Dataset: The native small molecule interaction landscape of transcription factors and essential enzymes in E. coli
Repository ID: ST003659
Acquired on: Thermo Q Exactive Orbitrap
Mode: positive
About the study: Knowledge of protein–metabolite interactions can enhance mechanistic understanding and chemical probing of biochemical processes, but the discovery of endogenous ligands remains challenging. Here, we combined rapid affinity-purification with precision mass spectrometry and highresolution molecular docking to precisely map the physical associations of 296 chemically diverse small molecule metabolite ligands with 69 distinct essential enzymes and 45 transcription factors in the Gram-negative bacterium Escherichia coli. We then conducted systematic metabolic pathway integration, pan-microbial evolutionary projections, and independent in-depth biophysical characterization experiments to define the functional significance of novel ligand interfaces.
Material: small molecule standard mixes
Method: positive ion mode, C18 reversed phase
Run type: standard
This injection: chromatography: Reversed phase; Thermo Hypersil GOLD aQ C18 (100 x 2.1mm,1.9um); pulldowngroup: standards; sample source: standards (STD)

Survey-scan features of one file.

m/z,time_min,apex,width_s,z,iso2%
232.979,1.19,4.0e4,6,-,-
225.928,1.19,3.6e4,58,-,-
431.901,1.19,2.5e4,5,-,-
178.971,1.19,2.3e4,13,-,-
415.907,1.21,2.8e5,7,-,-
314.998,1.21,2.6e5,6,-,-
280.946,1.21,2.1e5,7,-,-
319.954,1.21,1.6e5,8,-,-
503.882,1.21,1.4e5,7,-,-
417.904,1.21,1.2e5,7,-,-
440.822,1.21,1.1e5,52,-,-
616.919,1.21,9.9e4,6,-,-
220.979,1.21,8.1e4,6,-,-
401.892,1.21,7.9e4,7,-,-
282.942,1.21,7.9e4,7,-,-
321.951,1.21,7.1e4,8,-,-
429.923,1.21,6.6e4,7,-,-
505.878,1.21,6.5e4,7,-,-
359.948,1.21,6.5e4,6,-,-
395.901,1.21,6.4e4,6,-,-
385.946,1.21,6.3e4,7,-,-
391.974,1.21,6.2e4,7,-,-
252.951,1.21,6.1e4,7,-,-
286.956,1.21,5.7e4,8,-,-
174.985,1.21,5.1e4,59,-,-
204.984,1.21,4.5e4,5,-,-
335.928,1.21,4.0e4,5,-,-
222.976,1.21,3.6e4,8,-,-
429.905,1.21,3.3e4,4,-,-
387.868,1.21,3.1e4,5,-,-
286.879,1.21,3.0e4,25,-,-
515.833,1.21,2.8e4,4,-,-
286.934,1.21,2.3e4,19,-,-
172.993,1.23,2.5e4,15,-,-
348.931,1.25,2.7e5,6,-,-
205.065,1.25,2.6e5,6,-,-
219.044,1.25,2.4e5,5,-,-
318.969,1.25,2.1e5,6,-,-
229.000,1.25,1.3e5,6,-,-
233.060,1.25,1.1e5,6,-,-
336.980,1.25,1.1e5,6,-,-
203.000,1.25,9.6e4,7,-,-
233.033,1.25,9.2e4,6,-,-
330.920,1.25,8.9e4,6,-,-
408.934,1.25,8.7e4,5,-,-
361.938,1.25,8.5e4,5,-,-
247.998,1.25,7.4e4,5,-,-
251.053,1.25,7.2e4,5,-,-
251.006,1.25,7.1e4,5,-,-
191.050,1.25,5.5e4,6,-,-
215.023,1.25,5.5e4,5,-,-
276.873,1.25,4.8e4,75,-,-
234.019,1.25,4.7e4,5,-,-
221.011,1.25,4.7e4,6,-,-
346.935,1.25,3.9e4,4,-,-
253.000,1.25,3.2e4,6,-,-
327.875,1.25,2.1e4,7,-,-
234.952,1.26,1.1e5,86,-,-
214.931,1.26,7.4e4,63,-,-
442.842,1.26,5.0e4,43,-,-
266.974,1.26,4.7e4,49,-,-
307.129,1.26,3.8e4,5,-,-
177.957,1.28,1.1e5,89,-,-
186.936,1.28,3.3e4,27,-,-
190.000,1.28,2.6e4,27,-,-
257.248,1.28,2.6e4,28,-,-
441.780,1.28,2.5e4,25,-,-
408.788,1.30,1.5e5,95,-,-
357.980,1.30,6.8e4,5,-,-
386.821,1.30,2.5e4,6,-,-
251.995,1.31,3.1e5,6,-,-
351.920,1.31,1.5e5,6,-,-
224.001,1.31,7.4e4,6,-,-
215.902,1.31,3.7e4,25,-,-
295.892,1.33,3.8e5,98,-,-
313.847,1.35,7.1e4,88,-,-
326.848,1.35,4.0e4,83,-,-
231.040,1.35,3.3e4,26,-,-
266.035,1.37,3.5e5,5,-,-
449.968,1.37,2.6e5,5,-,-
226.095,1.37,2.1e5,6,-,-
403.963,1.37,1.8e5,4,-,-
410.022,1.37,1.7e5,6,-,-
421.973,1.37,1.7e5,5,-,-
248.967,1.37,1.4e5,124,-,-
268.033,1.37,1.4e5,5,-,-
210.121,1.37,9.4e4,5,-,-
496.713,1.37,8.7e4,100,-,-
302.042,1.37,6.0e4,5,-,-
296.006,1.37,5.2e4,4,-,-
183.912,1.37,4.7e4,93,-,-
226.928,1.37,4.7e4,56,-,-
242.069,1.37,4.6e4,4,-,-
469.141,1.38,3.1e5,4,-,-
236.878,1.38,2.6e5,135,-,-
381.801,1.38,2.4e5,107,1,-
294.009,1.38,1.9e5,6,-,-
336.803,1.38,1.8e5,123,-,-
511.138,1.38,1.5e5,4,-,-
471.138,1.38,1.1e5,4,-,-
